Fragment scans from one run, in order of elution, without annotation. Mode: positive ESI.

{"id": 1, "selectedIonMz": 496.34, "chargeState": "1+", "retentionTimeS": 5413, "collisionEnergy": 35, "peaks": [[183.99,340],[478.39,999]]}

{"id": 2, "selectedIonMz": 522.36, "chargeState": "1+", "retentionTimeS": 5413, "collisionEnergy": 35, "peaks": [[184.00,999],[504.43,611]]}

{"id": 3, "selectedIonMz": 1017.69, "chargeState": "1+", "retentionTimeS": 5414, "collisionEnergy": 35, "peaks": [[478.42,416],[479.43,119],[496.36,999],[497.39,286],[504.47,227],[505.47,87],[510.47,82],[522.31,665],[523.35,170],[625.36,99]]}

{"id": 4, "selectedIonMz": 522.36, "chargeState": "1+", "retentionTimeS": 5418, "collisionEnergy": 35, "peaks": [[183.99,999],[504.43,613]]}

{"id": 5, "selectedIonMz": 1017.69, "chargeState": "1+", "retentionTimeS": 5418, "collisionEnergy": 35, "peaks": [[478.48,394],[479.55,65],[496.34,999],[497.47,178],[504.42,272],[510.35,59],[522.31,649],[523.32,145],[625.30,108],[679.49,57]]}

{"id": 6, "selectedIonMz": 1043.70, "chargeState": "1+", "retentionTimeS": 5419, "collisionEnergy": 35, "peaks": [[445.52,12],[504.40,442],[522.29,999],[536.42,61],[705.41,137],[984.53,24]]}

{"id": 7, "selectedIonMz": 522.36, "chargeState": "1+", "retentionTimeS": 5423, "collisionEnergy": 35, "peaks": [[184.05,999],[504.53,617]]}

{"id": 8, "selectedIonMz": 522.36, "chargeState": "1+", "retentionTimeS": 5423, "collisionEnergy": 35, "peaks": [[183.98,999],[184.96,153],[504.43,329],[505.41,435]]}

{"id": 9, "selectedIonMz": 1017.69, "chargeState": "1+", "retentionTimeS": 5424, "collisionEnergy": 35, "peaks": [[478.44,392],[496.44,999],[504.54,297],[510.49,107],[522.38,708],[536.37,38],[625.43,113],[679.36,102],[978.40,19],[999.54,14]]}

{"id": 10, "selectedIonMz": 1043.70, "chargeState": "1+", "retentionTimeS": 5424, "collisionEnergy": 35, "peaks": [[445.16,10],[504.50,425],[522.39,999],[536.32,54],[646.29,16],[705.35,150],[984.53,23]]}

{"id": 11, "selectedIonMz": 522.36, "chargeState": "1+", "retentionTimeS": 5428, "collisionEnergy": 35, "peaks": [[183.97,999],[185.00,197],[504.54,192],[505.46,593]]}

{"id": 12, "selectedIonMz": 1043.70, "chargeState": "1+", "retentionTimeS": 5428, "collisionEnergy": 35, "peaks": [[504.46,407],[522.30,999],[536.40,54],[646.43,15],[705.35,163],[984.56,30]]}

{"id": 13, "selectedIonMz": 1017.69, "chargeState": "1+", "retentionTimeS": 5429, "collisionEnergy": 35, "peaks": [[478.41,456],[496.36,999],[504.41,280],[510.38,104],[522.42,746],[536.16,29],[625.31,117],[679.30,105],[885.59,15],[958.62,38]]}

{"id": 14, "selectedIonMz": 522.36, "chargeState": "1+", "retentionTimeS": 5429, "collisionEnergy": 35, "peaks": [[184.03,959],[185.01,388],[186.01,217],[504.50,48],[506.35,999],[506.99,13]]}

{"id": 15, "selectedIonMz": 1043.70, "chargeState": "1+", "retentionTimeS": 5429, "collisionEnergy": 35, "peaks": [[504.40,405],[505.36,106],[522.30,999],[523.38,204],[536.30,89],[537.45,13],[705.30,161],[706.34,44],[984.47,25],[985.56,17]]}

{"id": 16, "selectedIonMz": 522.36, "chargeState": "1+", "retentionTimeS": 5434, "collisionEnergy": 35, "peaks": [[183.97,999],[185.00,127],[504.42,325],[505.41,382]]}

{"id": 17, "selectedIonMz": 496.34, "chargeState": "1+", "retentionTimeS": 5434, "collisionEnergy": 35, "peaks": [[183.99,323],[478.37,999]]}

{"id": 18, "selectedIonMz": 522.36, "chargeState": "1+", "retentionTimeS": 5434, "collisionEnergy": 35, "peaks": [[184.01,999],[185.02,361],[186.07,168],[504.32,24],[505.43,491],[506.40,549]]}

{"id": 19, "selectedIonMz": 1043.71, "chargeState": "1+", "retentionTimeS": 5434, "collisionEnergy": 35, "peaks": [[504.42,377],[505.50,122],[522.28,999],[523.38,224],[536.31,112],[537.34,12],[705.35,155],[706.24,26],[984.19,56],[985.48,18]]}

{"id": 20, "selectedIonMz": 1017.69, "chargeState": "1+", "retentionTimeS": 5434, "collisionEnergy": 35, "peaks": [[478.44,397],[496.32,999],[504.31,234],[510.40,50],[522.30,684],[536.32,57],[625.31,98],[679.34,57],[958.45,39],[1000.51,21]]}

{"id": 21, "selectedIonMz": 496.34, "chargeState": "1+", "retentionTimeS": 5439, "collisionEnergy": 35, "peaks": [[184.04,339],[478.40,999]]}

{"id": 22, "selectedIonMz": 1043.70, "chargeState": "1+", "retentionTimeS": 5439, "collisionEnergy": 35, "peaks": [[445.40,11],[504.41,431],[505.43,136],[522.30,999],[523.30,218],[536.33,60],[537.30,26],[705.30,166],[706.31,56],[984.48,31]]}

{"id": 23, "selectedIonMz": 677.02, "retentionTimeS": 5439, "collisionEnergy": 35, "peaks": [[206.26,260],[261.18,261],[381.35,309],[440.75,286],[503.11,265],[529.49,292],[547.87,468],[602.39,284],[617.39,370],[658.83,999]]}

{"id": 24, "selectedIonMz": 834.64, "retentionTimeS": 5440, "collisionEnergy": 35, "peaks": [[419.35,90],[478.47,18],[496.40,999],[817.18,34]]}

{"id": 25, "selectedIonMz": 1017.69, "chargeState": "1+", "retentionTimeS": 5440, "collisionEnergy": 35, "peaks": [[478.44,612],[479.44,92],[496.37,999],[497.54,267],[504.50,421],[505.42,84],[510.39,117],[522.23,607],[523.36,205],[679.38,168]]}

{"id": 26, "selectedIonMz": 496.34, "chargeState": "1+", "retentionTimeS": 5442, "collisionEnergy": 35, "peaks": [[184.00,339],[478.41,999]]}

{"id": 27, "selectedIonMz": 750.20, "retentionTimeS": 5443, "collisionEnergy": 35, "peaks": [[294.27,632],[323.05,764],[629.94,625],[661.29,769],[689.47,552],[690.31,527],[691.35,538],[703.81,999],[715.56,417],[732.00,767]]}

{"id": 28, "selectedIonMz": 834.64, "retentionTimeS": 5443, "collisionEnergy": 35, "peaks": [[419.42,107],[496.39,999],[817.11,25]]}

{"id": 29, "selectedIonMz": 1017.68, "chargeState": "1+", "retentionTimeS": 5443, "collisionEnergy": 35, "peaks": [[478.47,379],[479.50,110],[496.34,999],[497.50,242],[504.41,273],[505.51,60],[510.54,68],[522.41,468],[523.34,247],[625.43,74]]}

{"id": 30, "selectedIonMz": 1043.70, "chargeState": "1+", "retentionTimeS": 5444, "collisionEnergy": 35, "peaks": [[504.42,374],[505.52,330],[506.46,140],[522.30,627],[523.31,999],[524.32,332],[537.22,43],[705.52,199],[706.32,170],[707.34,71]]}

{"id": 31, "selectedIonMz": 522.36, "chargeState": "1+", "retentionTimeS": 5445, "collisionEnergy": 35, "peaks": [[183.99,999],[504.44,562]]}

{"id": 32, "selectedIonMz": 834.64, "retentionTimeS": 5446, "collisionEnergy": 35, "peaks": [[419.40,67],[478.42,11],[496.46,999],[816.97,39]]}

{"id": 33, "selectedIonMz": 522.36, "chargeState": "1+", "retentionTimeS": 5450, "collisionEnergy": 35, "peaks": [[183.99,999],[504.43,565]]}

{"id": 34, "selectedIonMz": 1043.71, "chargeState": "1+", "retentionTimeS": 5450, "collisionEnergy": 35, "peaks": [[307.99,14],[445.34,13],[504.54,354],[522.33,999],[536.20,98],[646.29,14],[705.32,179],[835.40,11]]}

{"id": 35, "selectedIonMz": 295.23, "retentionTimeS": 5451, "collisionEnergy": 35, "peaks": [[171.03,12],[237.16,14],[259.17,21],[277.16,999]]}

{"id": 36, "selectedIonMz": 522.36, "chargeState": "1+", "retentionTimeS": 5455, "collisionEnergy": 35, "peaks": [[183.94,999],[504.40,602]]}

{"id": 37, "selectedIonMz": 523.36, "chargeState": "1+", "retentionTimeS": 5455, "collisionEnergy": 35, "peaks": [[184.00,999],[185.06,175],[504.55,282],[505.43,523]]}

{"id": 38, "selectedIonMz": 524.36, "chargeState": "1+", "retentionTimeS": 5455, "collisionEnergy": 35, "peaks": [[184.02,999],[185.00,392],[186.04,169],[505.35,464],[506.41,648]]}

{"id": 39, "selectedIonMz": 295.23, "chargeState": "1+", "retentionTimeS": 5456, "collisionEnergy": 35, "peaks": [[277.14,999]]}

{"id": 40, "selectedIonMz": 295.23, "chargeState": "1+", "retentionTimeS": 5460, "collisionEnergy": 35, "peaks": [[277.16,999]]}

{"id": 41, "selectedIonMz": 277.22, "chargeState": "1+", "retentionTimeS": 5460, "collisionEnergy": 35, "peaks": [[135.05,99],[149.08,141],[161.08,92],[163.04,102],[165.08,157],[179.11,104],[207.02,97],[235.15,999],[241.14,173],[259.26,289]]}

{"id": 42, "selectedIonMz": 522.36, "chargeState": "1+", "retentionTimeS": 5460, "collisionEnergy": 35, "peaks": [[183.98,999],[184.99,342],[185.97,178],[262.15,12],[482.52,10],[504.52,51],[505.44,488],[506.38,712]]}

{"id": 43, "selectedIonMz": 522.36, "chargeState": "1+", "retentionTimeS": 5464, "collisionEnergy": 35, "peaks": [[183.97,999],[185.07,230],[504.53,128],[505.41,766]]}

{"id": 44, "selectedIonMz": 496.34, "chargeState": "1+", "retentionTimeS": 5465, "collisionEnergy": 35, "peaks": [[184.00,396],[478.39,999]]}

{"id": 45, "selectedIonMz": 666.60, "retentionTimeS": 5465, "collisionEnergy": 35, "peaks": [[285.36,136],[318.28,103],[335.42,93],[421.20,128],[536.51,115],[569.88,140],[592.44,114],[610.43,110],[631.23,215],[648.39,999]]}

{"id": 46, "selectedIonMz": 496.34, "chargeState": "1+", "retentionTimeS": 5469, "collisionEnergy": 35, "peaks": [[184.08,350],[478.36,999]]}

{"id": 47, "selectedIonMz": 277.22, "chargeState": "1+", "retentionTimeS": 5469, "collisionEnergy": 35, "peaks": [[135.09,71],[149.08,103],[160.99,80],[165.10,127],[179.06,118],[207.07,70],[231.24,87],[235.22,999],[241.15,134],[259.24,202]]}

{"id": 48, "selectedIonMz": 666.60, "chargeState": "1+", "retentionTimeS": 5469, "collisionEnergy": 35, "peaks": [[251.97,257],[311.40,336],[336.35,320],[465.09,225],[571.65,231],[586.37,214],[620.18,308],[631.33,215],[648.79,999],[649.83,346]]}

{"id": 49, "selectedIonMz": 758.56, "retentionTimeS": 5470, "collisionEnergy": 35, "peaks": [[281.03,654],[352.11,556],[421.55,759],[467.37,901],[478.71,541],[503.01,667],[670.37,616],[711.92,935],[739.46,999],[741.01,876]]}

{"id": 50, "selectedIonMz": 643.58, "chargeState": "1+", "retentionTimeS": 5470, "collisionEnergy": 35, "peaks": [[339.09,277],[349.22,307],[469.16,311],[492.92,290],[513.15,389],[569.40,270],[583.52,282],[585.54,285],[625.13,999],[625.89,323]]}

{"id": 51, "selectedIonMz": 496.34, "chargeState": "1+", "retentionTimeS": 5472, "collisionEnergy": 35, "peaks": [[183.97,332],[478.38,999]]}

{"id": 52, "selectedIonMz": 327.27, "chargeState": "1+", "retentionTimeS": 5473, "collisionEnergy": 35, "peaks": [[129.03,27],[154.80,30],[213.16,27],[214.19,60],[228.10,52],[250.26,60],[282.18,56],[292.32,52],[309.43,113],[310.23,999]]}

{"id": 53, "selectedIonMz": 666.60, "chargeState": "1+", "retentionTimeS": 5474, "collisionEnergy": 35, "peaks": [[239.10,246],[266.56,179],[387.31,208],[500.29,154],[578.64,318],[579.41,159],[583.78,147],[606.56,174],[613.37,208],[648.66,999]]}

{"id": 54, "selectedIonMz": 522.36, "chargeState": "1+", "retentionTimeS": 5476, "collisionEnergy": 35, "peaks": [[184.03,999],[504.40,698]]}

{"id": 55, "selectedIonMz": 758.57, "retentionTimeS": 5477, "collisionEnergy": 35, "peaks": [[355.14,290],[449.26,300],[455.38,360],[586.53,819],[623.15,317],[650.78,460],[705.03,383],[727.53,392],[740.21,999],[740.93,429]]}

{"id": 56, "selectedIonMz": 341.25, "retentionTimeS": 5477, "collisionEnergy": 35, "peaks": [[121.02,28],[135.00,34],[143.03,27],[169.06,35],[172.97,35],[187.11,41],[247.25,41],[299.24,27],[305.23,59],[323.24,999]]}

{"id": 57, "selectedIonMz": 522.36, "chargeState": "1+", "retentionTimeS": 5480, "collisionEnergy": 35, "peaks": [[184.00,999],[504.38,781]]}

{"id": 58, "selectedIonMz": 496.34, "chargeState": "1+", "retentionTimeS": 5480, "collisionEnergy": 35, "peaks": [[183.96,457],[185.09,103],[237.26,15],[295.16,20],[425.11,20],[437.20,17],[439.21,24],[451.36,28],[478.42,499],[479.43,999]]}

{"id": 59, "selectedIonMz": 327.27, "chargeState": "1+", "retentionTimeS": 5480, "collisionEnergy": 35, "peaks": [[128.92,31],[143.03,39],[213.12,23],[214.08,42],[228.17,66],[249.33,31],[250.28,60],[282.31,60],[292.25,48],[310.21,999]]}

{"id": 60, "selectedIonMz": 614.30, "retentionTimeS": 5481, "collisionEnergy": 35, "peaks": [[295.17,349],[478.13,331],[515.37,254],[554.11,234],[554.96,345],[568.67,214],[572.36,999],[573.24,352],[577.99,344],[596.43,958]]}

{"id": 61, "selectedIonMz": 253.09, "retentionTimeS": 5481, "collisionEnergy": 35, "peaks": [[126.95,141],[128.96,156],[150.96,999],[195.11,203],[211.06,128],[217.26,171],[225.03,110],[235.10,752],[238.19,142],[253.17,445]]}

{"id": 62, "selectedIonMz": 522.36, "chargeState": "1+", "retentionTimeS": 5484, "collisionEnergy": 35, "peaks": [[184.00,999],[504.41,951]]}

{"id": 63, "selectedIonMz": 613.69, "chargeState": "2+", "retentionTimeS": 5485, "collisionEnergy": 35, "peaks": [[267.05,228],[363.38,279],[455.64,242],[515.32,271],[547.19,254],[560.25,230],[565.51,332],[572.12,801],[595.44,999],[596.28,716]]}

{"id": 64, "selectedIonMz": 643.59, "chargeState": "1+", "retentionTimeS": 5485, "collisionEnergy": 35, "peaks": [[337.27,234],[339.30,246],[355.98,225],[425.15,284],[513.27,213],[555.36,181],[585.35,299],[611.30,313],[625.33,999],[626.41,286]]}

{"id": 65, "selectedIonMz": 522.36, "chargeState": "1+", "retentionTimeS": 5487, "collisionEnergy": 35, "peaks": [[184.01,915],[184.96,214],[309.44,11],[349.29,17],[421.33,12],[449.18,31],[463.39,19],[482.28,15],[504.55,131],[505.43,999]]}

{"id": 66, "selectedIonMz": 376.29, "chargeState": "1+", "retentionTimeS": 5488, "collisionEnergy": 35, "peaks": [[320.25,22],[332.51,11],[344.26,13],[358.32,999],[359.32,13]]}

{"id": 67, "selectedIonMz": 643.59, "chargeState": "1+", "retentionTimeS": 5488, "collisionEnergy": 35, "peaks": [[249.29,154],[272.05,238],[335.40,390],[483.38,294],[512.50,188],[527.51,374],[601.38,182],[625.44,999],[626.56,173],[643.30,168]]}

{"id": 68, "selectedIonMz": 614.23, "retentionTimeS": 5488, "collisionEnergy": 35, "peaks": [[422.42,221],[424.95,257],[483.51,214],[567.45,284],[568.52,449],[572.18,999],[573.48,276],[578.32,267],[595.38,260],[596.22,640]]}

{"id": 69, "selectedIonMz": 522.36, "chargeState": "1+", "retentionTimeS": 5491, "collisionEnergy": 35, "peaks": [[183.99,871],[184.99,188],[293.25,12],[351.38,12],[449.30,13],[463.50,12],[465.41,24],[491.10,11],[504.48,105],[505.48,999]]}

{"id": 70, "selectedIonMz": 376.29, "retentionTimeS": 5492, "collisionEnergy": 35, "peaks": [[319.47,12],[330.31,15],[340.26,10],[358.32,999],[359.25,23],[373.97,11]]}

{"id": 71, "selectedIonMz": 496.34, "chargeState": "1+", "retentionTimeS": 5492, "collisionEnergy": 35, "peaks": [[184.10,350],[185.10,65],[192.32,19],[365.19,20],[405.43,27],[437.32,29],[439.47,20],[470.48,23],[478.53,266],[479.41,999]]}

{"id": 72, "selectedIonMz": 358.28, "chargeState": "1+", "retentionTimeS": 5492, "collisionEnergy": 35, "peaks": [[101.80,42],[119.86,999],[120.89,13],[312.15,12],[316.21,43],[322.36,11],[326.39,17],[340.24,105],[348.81,18]]}

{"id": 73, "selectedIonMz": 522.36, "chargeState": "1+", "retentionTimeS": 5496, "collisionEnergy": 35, "peaks": [[184.07,960],[185.04,156],[359.39,17],[435.17,24],[463.31,19],[465.50,54],[477.29,22],[487.43,17],[504.42,142],[505.47,999]]}

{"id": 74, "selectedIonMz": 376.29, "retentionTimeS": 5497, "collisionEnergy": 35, "peaks": [[319.30,11],[320.01,26],[341.14,15],[358.33,999],[359.18,28]]}

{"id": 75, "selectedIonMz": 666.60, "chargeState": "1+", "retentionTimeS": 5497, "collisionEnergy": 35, "peaks": [[364.31,314],[429.42,353],[478.44,601],[486.14,362],[561.41,313],[579.00,388],[601.15,330],[602.95,282],[647.84,768],[648.88,999]]}

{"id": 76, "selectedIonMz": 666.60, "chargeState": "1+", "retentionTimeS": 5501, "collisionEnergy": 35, "peaks": [[445.10,95],[478.13,85],[492.62,106],[592.36,104],[596.78,85],[619.92,158],[631.50,194],[635.69,84],[648.52,999],[649.42,315]]}

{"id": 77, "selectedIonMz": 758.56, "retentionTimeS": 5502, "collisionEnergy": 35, "peaks": [[281.21,363],[329.66,387],[415.45,559],[567.56,502],[580.66,487],[631.01,420],[713.89,800],[722.48,738],[726.19,394],[740.36,999]]}

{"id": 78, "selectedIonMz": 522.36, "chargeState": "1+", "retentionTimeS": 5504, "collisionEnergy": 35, "peaks": [[183.98,999],[504.44,871]]}

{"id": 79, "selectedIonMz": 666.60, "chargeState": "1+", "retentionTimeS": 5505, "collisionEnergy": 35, "peaks": [[465.61,230],[506.51,311],[568.88,265],[576.46,260],[617.62,307],[621.08,315],[630.91,500],[648.36,999],[649.46,223],[657.45,246]]}

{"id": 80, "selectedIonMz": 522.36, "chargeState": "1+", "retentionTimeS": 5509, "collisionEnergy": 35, "peaks": [[184.07,999],[258.13,15],[504.41,919],[505.25,12]]}

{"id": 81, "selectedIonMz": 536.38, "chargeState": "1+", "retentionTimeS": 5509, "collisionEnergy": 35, "peaks": [[362.54,317],[364.24,176],[441.08,183],[477.94,207],[489.70,234],[505.31,165],[517.59,386],[518.55,999],[519.47,374],[536.10,303]]}

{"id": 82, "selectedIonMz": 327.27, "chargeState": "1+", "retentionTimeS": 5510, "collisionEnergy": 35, "peaks": [[110.91,27],[129.00,37],[129.96,34],[214.14,56],[228.15,45],[250.24,79],[282.32,65],[292.08,62],[309.53,65],[310.25,999]]}

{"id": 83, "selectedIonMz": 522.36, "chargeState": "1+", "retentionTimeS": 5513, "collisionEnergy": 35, "peaks": [[184.00,999],[407.31,16],[504.42,974]]}

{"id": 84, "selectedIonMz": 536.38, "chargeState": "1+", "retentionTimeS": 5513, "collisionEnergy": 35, "peaks": [[282.07,415],[290.99,592],[362.12,464],[474.57,471],[477.62,486],[492.37,559],[500.34,420],[505.26,938],[518.43,999],[519.21,750]]}

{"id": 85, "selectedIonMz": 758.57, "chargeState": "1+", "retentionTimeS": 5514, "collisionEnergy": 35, "peaks": [[249.88,297],[447.34,325],[598.38,311],[599.65,472],[656.32,999],[657.60,351],[668.24,390],[700.52,299],[740.00,775],[740.79,681]]}

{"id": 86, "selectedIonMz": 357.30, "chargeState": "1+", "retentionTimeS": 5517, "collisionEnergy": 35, "peaks": [[209.15,67],[225.12,47],[247.25,342],[265.28,646],[267.17,38],[268.03,40],[269.03,88],[283.11,305],[325.31,122],[339.31,999]]}

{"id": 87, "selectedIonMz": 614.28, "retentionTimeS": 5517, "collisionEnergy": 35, "peaks": [[282.18,100],[440.22,55],[463.25,54],[494.09,58],[568.28,999],[572.27,296],[573.47,66],[578.67,62],[595.22,81],[596.53,159]]}

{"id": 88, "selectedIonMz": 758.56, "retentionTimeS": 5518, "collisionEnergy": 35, "peaks": [[280.95,380],[378.94,370],[381.13,567],[550.38,330],[555.59,308],[616.78,622],[712.13,322],[739.65,566],[740.43,999],[741.27,372]]}

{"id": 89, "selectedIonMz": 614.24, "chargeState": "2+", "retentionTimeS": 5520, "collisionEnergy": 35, "peaks": [[217.11,65],[361.10,51],[567.61,96],[568.26,999],[572.07,181],[573.16,95],[576.20,64],[578.34,146],[595.63,126],[596.45,241]]}

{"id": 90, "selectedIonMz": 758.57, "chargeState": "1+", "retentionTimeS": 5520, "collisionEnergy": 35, "peaks": [[281.16,293],[291.21,237],[410.87,220],[465.58,243],[502.50,262],[503.24,211],[670.29,606],[712.25,431],[722.42,319],[740.35,999]]}

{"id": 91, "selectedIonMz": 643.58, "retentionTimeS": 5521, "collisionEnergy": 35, "peaks": [[311.29,140],[327.30,279],[365.21,165],[439.27,237],[453.20,191],[557.71,222],[596.67,154],[611.58,306],[625.41,999],[626.19,143]]}

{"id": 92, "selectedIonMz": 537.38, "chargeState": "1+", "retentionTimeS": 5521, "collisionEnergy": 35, "peaks": [[281.34,999],[284.29,155],[299.11,332],[365.42,269],[449.35,201],[477.25,259],[505.69,247],[506.32,541],[518.64,250],[519.46,616]]}

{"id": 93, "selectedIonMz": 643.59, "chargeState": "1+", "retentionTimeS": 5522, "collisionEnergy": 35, "peaks": [[309.38,168],[335.35,289],[339.16,180],[393.45,172],[455.33,175],[469.22,178],[521.28,155],[583.33,428],[625.38,999],[626.54,187]]}

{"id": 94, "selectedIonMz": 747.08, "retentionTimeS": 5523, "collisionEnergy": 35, "peaks": [[254.92,157],[491.19,166],[575.84,286],[587.42,159],[616.35,177],[673.19,208],[701.08,183],[710.34,354],[728.37,999],[729.21,432]]}

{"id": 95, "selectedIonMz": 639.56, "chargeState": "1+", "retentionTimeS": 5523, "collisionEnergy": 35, "peaks": [[204.96,132],[283.20,145],[369.35,166],[371.27,281],[387.10,264],[389.19,800],[407.20,210],[509.27,136],[620.82,255],[621.50,999]]}

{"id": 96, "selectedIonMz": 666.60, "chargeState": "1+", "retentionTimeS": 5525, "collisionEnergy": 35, "peaks": [[464.85,140],[475.21,163],[554.30,151],[561.26,122],[576.19,128],[606.36,388],[620.60,132],[630.38,189],[648.29,999],[649.53,204]]}

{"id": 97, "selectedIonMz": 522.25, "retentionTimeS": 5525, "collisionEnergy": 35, "peaks": [[183.99,999],[257.94,13],[337.24,15],[381.46,17],[415.28,13],[427.45,15],[463.42,28],[503.24,17],[504.43,979],[505.33,55]]}

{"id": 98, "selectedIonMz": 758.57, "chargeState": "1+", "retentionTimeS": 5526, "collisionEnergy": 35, "peaks": [[325.28,216],[468.37,236],[478.47,400],[495.74,310],[639.00,247],[644.77,210],[722.03,272],[739.86,376],[740.75,999],[749.07,289]]}

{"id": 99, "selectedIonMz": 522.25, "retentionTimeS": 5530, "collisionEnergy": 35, "peaks": [[183.99,999],[337.48,19],[449.22,16],[459.49,16],[463.43,51],[478.45,17],[487.52,17],[503.49,61],[504.44,934],[505.23,62]]}

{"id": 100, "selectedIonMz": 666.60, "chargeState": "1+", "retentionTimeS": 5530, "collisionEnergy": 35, "peaks": [[415.14,177],[576.29,277],[578.65,297],[605.70,196],[622.49,233],[628.07,258],[631.29,232],[643.35,282],[648.12,619],[648.89,999]]}

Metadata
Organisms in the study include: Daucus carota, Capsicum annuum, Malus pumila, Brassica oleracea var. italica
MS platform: LTQ-FT (Thermo Fisher Scientific)
Sample: organism: Citrus unshiu; tissue: peeled fruit; isolate: KDRI2022_SE62_KP010
Study: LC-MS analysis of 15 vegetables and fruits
